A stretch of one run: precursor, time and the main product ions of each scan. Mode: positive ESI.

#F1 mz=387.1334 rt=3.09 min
BEGIN PEAKS
141.0258 : 5%
151.0408 : 4%
153.0239 : 7%
157.0188 : 7%
175.0301 : 5%
195.0337 : 20%
211.0799 : 4%
213.0435 : 65%
214.0466 : 10%
217.1266 : 5%
223.0905 : 4%
231.0553 : 100%
232.0572 : 10%
249.0646 : 72%
250.0746 : 4%
267.0748 : 6%
370.2387 : 5%
385.2258 : 4%
387.1361 : 7%
END PEAKS

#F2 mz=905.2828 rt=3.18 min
BEGIN PEAKS
285.1329 : 3%
412.1297 : 2%
630.7156 : 2%
905.2874 : 100%
END PEAKS

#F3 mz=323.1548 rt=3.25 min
BEGIN PEAKS
124.0761 : 14%
136.0768 : 28%
164.0715 : 100%
165.0744 : 7%
182.0824 : 12%
204.1355 : 4%
END PEAKS

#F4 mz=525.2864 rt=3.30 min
BEGIN PEAKS
107.0490 : 5%
120.0809 : 7%
129.1025 : 9%
130.0676 : 6%
136.0796 : 6%
146.0616 : 7%
186.0882 : 7%
237.1154 : 14%
255.1286 : 9%
263.1213 : 7%
265.1145 : 7%
265.1522 : 6%
267.1214 : 6%
281.1350 : 19%
283.1180 : 14%
285.1352 : 11%
299.1166 : 9%
299.1475 : 6%
301.1306 : 20%
317.1281 : 18%
319.1476 : 10%
337.0950 : 7%
491.2663 : 7%
507.2592 : 13%
508.2634 : 5%
509.2790 : 9%
523.2606 : 6%
525.2872 : 100%
END PEAKS

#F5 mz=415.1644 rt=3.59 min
BEGIN PEAKS
209.0497 : 15%
227.0601 : 56%
228.0649 : 7%
245.0705 : 100%
246.0727 : 10%
263.0811 : 70%
264.0831 : 7%
415.1635 : 6%
END PEAKS

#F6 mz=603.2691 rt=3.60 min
BEGIN PEAKS
227.0611 : 17%
245.0704 : 49%
263.0813 : 61%
264.0847 : 6%
415.1646 : 100%
416.1703 : 19%
417.1736 : 4%
419.1576 : 6%
433.1783 : 7%
END PEAKS

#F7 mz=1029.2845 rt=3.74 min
BEGIN PEAKS
369.0659 : 28%
387.0762 : 100%
388.0786 : 21%
699.1750 : 97%
700.1796 : 39%
701.1841 : 11%
END PEAKS

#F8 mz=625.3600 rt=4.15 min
BEGIN PEAKS
468.2496 : 5%
477.9897 : 5%
540.0070 : 11%
622.0289 : 100%
623.0326 : 25%
END PEAKS

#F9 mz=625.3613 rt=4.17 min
BEGIN PEAKS
477.9915 : 6%
540.0078 : 14%
622.0294 : 100%
623.0318 : 26%
END PEAKS

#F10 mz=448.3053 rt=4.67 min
BEGIN PEAKS
97.0651 : 4%
133.0692 : 4%
136.0637 : 5%
139.0069 : 5%
152.0578 : 15%
162.0557 : 6%
162.0969 : 4%
199.0738 : 4%
222.1202 : 5%
223.1517 : 4%
238.1182 : 4%
289.1532 : 11%
305.1245 : 5%
325.1199 : 5%
380.1906 : 6%
386.2780 : 4%
390.1844 : 5%
391.2187 : 6%
408.1908 : 8%
445.2560 : 4%
448.3064 : 100%
END PEAKS

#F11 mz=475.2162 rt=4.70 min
BEGIN PEAKS
111.0832 : 11%
119.0885 : 9%
123.0422 : 31%
124.0783 : 8%
133.1015 : 9%
135.0827 : 7%
137.0564 : 9%
139.0094 : 9%
147.1187 : 14%
163.1140 : 11%
181.0857 : 8%
197.0773 : 17%
199.1487 : 8%
213.1146 : 7%
245.1634 : 8%
277.1800 : 7%
325.1613 : 7%
440.2852 : 18%
441.2857 : 13%
457.3337 : 7%
458.2081 : 9%
458.2903 : 100%
459.2547 : 8%
459.2959 : 46%
460.2995 : 11%
473.2274 : 9%
473.3009 : 15%
END PEAKS

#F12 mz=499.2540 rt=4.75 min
BEGIN PEAKS
251.0959 : 5%
269.1065 : 39%
270.1087 : 7%
287.1176 : 57%
288.1208 : 6%
305.1276 : 100%
306.1320 : 16%
323.1388 : 10%
499.2602 : 13%
END PEAKS

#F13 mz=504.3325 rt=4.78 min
BEGIN PEAKS
97.0657 : 3%
123.0408 : 3%
139.0081 : 2%
169.0877 : 3%
183.1066 : 2%
255.1142 : 2%
265.1389 : 2%
269.1278 : 2%
271.1094 : 3%
275.1275 : 8%
279.1575 : 2%
281.1405 : 2%
291.1315 : 2%
305.1304 : 3%
341.1647 : 2%
386.2670 : 9%
387.2668 : 3%
404.2733 : 5%
501.3004 : 2%
504.3323 : 100%
END PEAKS

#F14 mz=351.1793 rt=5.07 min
BEGIN PEAKS
123.0820 : 54%
291.1646 : 58%
293.1366 : 56%
349.2058 : 57%
351.1754 : 100%
END PEAKS

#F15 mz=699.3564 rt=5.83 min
BEGIN PEAKS
123.0798 : 3%
151.0079 : 2%
179.0661 : 2%
179.1040 : 2%
181.0893 : 2%
195.0994 : 1%
251.1242 : 3%
251.1598 : 2%
255.1206 : 1%
295.1515 : 1%
321.1303 : 1%
325.1621 : 2%
358.1701 : 1%
415.2377 : 1%
437.2010 : 4%
537.2994 : 4%
538.3110 : 2%
582.1970 : 1%
696.3191 : 1%
697.3182 : 2%
699.3578 : 100%
END PEAKS

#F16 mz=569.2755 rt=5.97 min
BEGIN PEAKS
136.9209 : 4%
137.0611 : 5%
140.0691 : 5%
163.0772 : 4%
181.0838 : 6%
193.0834 : 5%
209.0898 : 5%
235.1342 : 4%
237.1109 : 5%
251.1296 : 4%
253.1398 : 3%
283.1084 : 4%
289.1832 : 4%
299.2617 : 4%
307.1493 : 5%
311.1352 : 5%
323.1422 : 4%
369.1935 : 3%
509.2578 : 10%
541.2753 : 4%
567.2578 : 8%
567.3102 : 4%
567.3615 : 7%
569.2775 : 100%
END PEAKS

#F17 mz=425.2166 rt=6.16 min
BEGIN PEAKS
84.0803 : 5%
123.0430 : 9%
123.0821 : 12%
155.0107 : 6%
179.0688 : 4%
193.0880 : 6%
209.0790 : 7%
223.0986 : 5%
235.1236 : 4%
237.1118 : 13%
252.2687 : 100%
253.1040 : 5%
253.2722 : 19%
270.2762 : 17%
295.1500 : 5%
333.1779 : 5%
334.1722 : 5%
337.1661 : 5%
350.2399 : 7%
351.1879 : 6%
353.1497 : 5%
423.2314 : 4%
423.2769 : 6%
END PEAKS

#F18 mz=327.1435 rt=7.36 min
BEGIN PEAKS
111.0816 : 7%
119.0859 : 7%
121.0633 : 11%
123.0400 : 6%
123.0810 : 11%
184.2063 : 10%
186.2228 : 100%
187.2263 : 15%
191.0721 : 6%
237.1102 : 12%
255.1204 : 6%
END PEAKS

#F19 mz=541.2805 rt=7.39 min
BEGIN PEAKS
121.1043 : 3%
123.0434 : 11%
135.1120 : 3%
157.0174 : 4%
164.0831 : 4%
181.0865 : 7%
195.0995 : 8%
197.0812 : 3%
211.0952 : 4%
235.0989 : 4%
237.1100 : 7%
238.1208 : 3%
251.1263 : 4%
267.1236 : 4%
269.1354 : 3%
283.2628 : 4%
291.1580 : 3%
293.1690 : 4%
295.1546 : 5%
309.1323 : 4%
340.3267 : 7%
465.2260 : 3%
497.3016 : 6%
512.2413 : 5%
538.2501 : 6%
539.2606 : 6%
539.3206 : 7%
541.2823 : 100%
END PEAKS

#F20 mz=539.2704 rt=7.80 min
BEGIN PEAKS
123.0427 : 3%
123.0827 : 1%
181.0837 : 2%
193.0843 : 1%
195.0986 : 1%
197.0765 : 1%
209.0788 : 1%
223.0929 : 1%
225.0748 : 1%
235.1325 : 2%
237.1096 : 3%
249.1102 : 1%
251.1269 : 1%
256.2639 : 1%
263.1224 : 1%
295.1193 : 1%
295.1536 : 2%
480.2487 : 3%
481.2572 : 2%
495.2866 : 1%
496.2798 : 1%
510.2270 : 2%
511.2292 : 1%
521.2550 : 2%
522.2596 : 1%
537.2891 : 2%
537.3853 : 1%
539.2665 : 100%
END PEAKS

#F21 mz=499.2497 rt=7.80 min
BEGIN PEAKS
95.0856 : 22%
123.0430 : 63%
137.0596 : 53%
165.0923 : 26%
179.0686 : 41%
179.1090 : 23%
181.0838 : 32%
193.0877 : 25%
195.1011 : 27%
197.0779 : 38%
209.0778 : 53%
211.0922 : 21%
221.1111 : 25%
223.0926 : 25%
235.1289 : 30%
237.1105 : 100%
251.1267 : 32%
252.1287 : 28%
253.1030 : 24%
255.1192 : 36%
283.1168 : 21%
295.1511 : 32%
311.1452 : 30%
353.1960 : 25%
497.2757 : 28%
497.3148 : 22%
497.3680 : 52%
499.2485 : 33%
END PEAKS

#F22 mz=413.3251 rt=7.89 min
BEGIN PEAKS
101.0596 : 5%
109.0674 : 6%
121.1005 : 6%
123.0416 : 21%
123.0794 : 6%
181.0841 : 13%
209.0815 : 15%
221.1114 : 5%
223.0936 : 8%
237.1081 : 9%
411.2119 : 5%
413.3237 : 100%
END PEAKS

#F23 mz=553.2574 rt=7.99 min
BEGIN PEAKS
97.0679 : 3%
123.0417 : 8%
137.0598 : 3%
158.9691 : 3%
181.0862 : 6%
195.0986 : 6%
197.0797 : 3%
207.1003 : 3%
207.1335 : 3%
237.1085 : 4%
251.1290 : 3%
255.1223 : 3%
279.1214 : 4%
291.1219 : 3%
291.1584 : 4%
293.1339 : 4%
295.1568 : 5%
311.1463 : 3%
351.1747 : 3%
365.1545 : 3%
367.1416 : 3%
367.1806 : 3%
393.1888 : 3%
524.2542 : 4%
550.6296 : 11%
551.2710 : 16%
551.3649 : 7%
553.2606 : 100%
END PEAKS

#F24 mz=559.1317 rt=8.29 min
BEGIN PEAKS
99.0456 : 6%
123.0418 : 18%
177.0922 : 7%
179.0694 : 14%
179.1095 : 7%
181.0846 : 18%
193.0860 : 5%
195.1006 : 12%
197.0766 : 9%
221.1152 : 6%
237.1073 : 16%
239.1219 : 6%
251.1259 : 7%
255.1221 : 12%
279.1633 : 5%
295.1529 : 14%
301.2107 : 14%
309.1769 : 6%
311.1443 : 9%
313.1996 : 5%
329.1579 : 5%
369.1924 : 6%
427.2391 : 6%
499.2393 : 5%
539.2495 : 8%
557.2548 : 14%
557.4163 : 6%
559.1314 : 100%
END PEAKS

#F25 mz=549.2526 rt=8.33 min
BEGIN PEAKS
95.0806 : 4%
123.0448 : 10%
137.0582 : 4%
177.0906 : 5%
180.0756 : 4%
193.0868 : 5%
195.1002 : 6%
197.0795 : 6%
205.0447 : 4%
237.1069 : 5%
251.1218 : 5%
281.1366 : 4%
329.1566 : 4%
339.0497 : 4%
476.2288 : 4%
477.2670 : 4%
489.2344 : 5%
490.2437 : 9%
503.2392 : 6%
523.2731 : 5%
546.4230 : 4%
547.2373 : 6%
547.3667 : 5%
547.4468 : 5%
549.2537 : 100%
END PEAKS

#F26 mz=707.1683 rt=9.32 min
BEGIN PEAKS
123.0420 : 3%
124.0458 : 2%
179.0702 : 3%
181.0852 : 2%
184.8879 : 2%
193.0815 : 3%
209.0777 : 2%
211.0964 : 3%
223.0637 : 2%
237.1103 : 8%
253.1028 : 3%
265.1411 : 2%
279.1258 : 2%
293.1414 : 2%
295.1536 : 2%
301.0653 : 3%
309.1379 : 2%
313.1629 : 3%
329.1540 : 4%
345.1624 : 2%
356.0712 : 2%
365.1560 : 2%
367.1733 : 3%
369.1892 : 5%
407.1716 : 2%
648.5579 : 2%
705.3739 : 2%
707.1702 : 100%
END PEAKS

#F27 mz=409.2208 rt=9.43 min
BEGIN PEAKS
123.0426 : 36%
137.0583 : 14%
177.0895 : 20%
179.0697 : 63%
179.1066 : 15%
181.0845 : 23%
183.0642 : 13%
193.0827 : 24%
195.1005 : 32%
205.0842 : 11%
209.0812 : 26%
221.1161 : 23%
223.0954 : 29%
235.0928 : 12%
235.1312 : 21%
237.1110 : 100%
251.0893 : 10%
277.1451 : 10%
279.1545 : 13%
291.1583 : 11%
293.1377 : 12%
295.1515 : 17%
349.1626 : 23%
349.2050 : 14%
351.1783 : 40%
407.2038 : 16%
407.2428 : 14%
409.2204 : 26%
END PEAKS

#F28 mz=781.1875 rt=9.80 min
BEGIN PEAKS
123.0418 : 6%
137.0579 : 3%
181.0843 : 4%
193.0859 : 2%
195.0981 : 2%
197.0774 : 5%
209.0793 : 3%
221.1140 : 3%
223.0661 : 2%
223.0957 : 4%
235.1353 : 3%
237.1092 : 4%
267.1145 : 2%
271.1186 : 4%
281.1411 : 2%
293.1375 : 2%
295.1529 : 3%
311.1506 : 5%
325.1616 : 2%
351.1816 : 3%
355.0724 : 4%
355.1801 : 2%
357.0625 : 2%
367.1739 : 3%
437.2191 : 2%
779.3925 : 4%
779.5045 : 3%
781.1864 : 100%
END PEAKS

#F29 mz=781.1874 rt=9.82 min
BEGIN PEAKS
123.0431 : 15%
137.0593 : 12%
179.1040 : 5%
193.0823 : 10%
197.0793 : 11%
205.0448 : 8%
216.9238 : 5%
223.1015 : 9%
226.9515 : 7%
237.1099 : 12%
251.1299 : 5%
279.1221 : 6%
295.1537 : 6%
309.1654 : 9%
311.1460 : 5%
351.1734 : 6%
353.1965 : 5%
365.1978 : 5%
367.1761 : 6%
369.1860 : 7%
381.1863 : 7%
385.1915 : 6%
409.2228 : 5%
441.2105 : 5%
441.2443 : 7%
473.2332 : 5%
499.2482 : 5%
781.1882 : 100%
END PEAKS

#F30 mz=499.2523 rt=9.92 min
BEGIN PEAKS
121.0634 : 19%
123.0434 : 81%
137.0585 : 55%
158.9645 : 17%
165.0525 : 15%
177.0905 : 33%
179.0692 : 27%
179.1049 : 20%
181.0840 : 39%
193.0834 : 18%
195.0998 : 33%
197.0807 : 34%
209.0799 : 16%
221.1132 : 15%
223.0950 : 27%
235.1327 : 30%
237.1109 : 100%
238.1150 : 16%
251.1258 : 24%
253.1067 : 19%
255.1215 : 19%
295.1535 : 36%
309.1336 : 15%
309.1690 : 15%
311.1489 : 16%
325.1631 : 26%
369.1906 : 20%
497.2752 : 17%
END PEAKS

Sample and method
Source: Rhinoceros unicornis
Instrument: maXis
Study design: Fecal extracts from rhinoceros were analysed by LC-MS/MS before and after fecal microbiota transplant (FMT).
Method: maXis C18 UHPLC positive
Material: feces
Extract: methanol
Dataset: SD Zoo - Rhino FMT - Maxis
Keywords: Rhino, fecal
Accession: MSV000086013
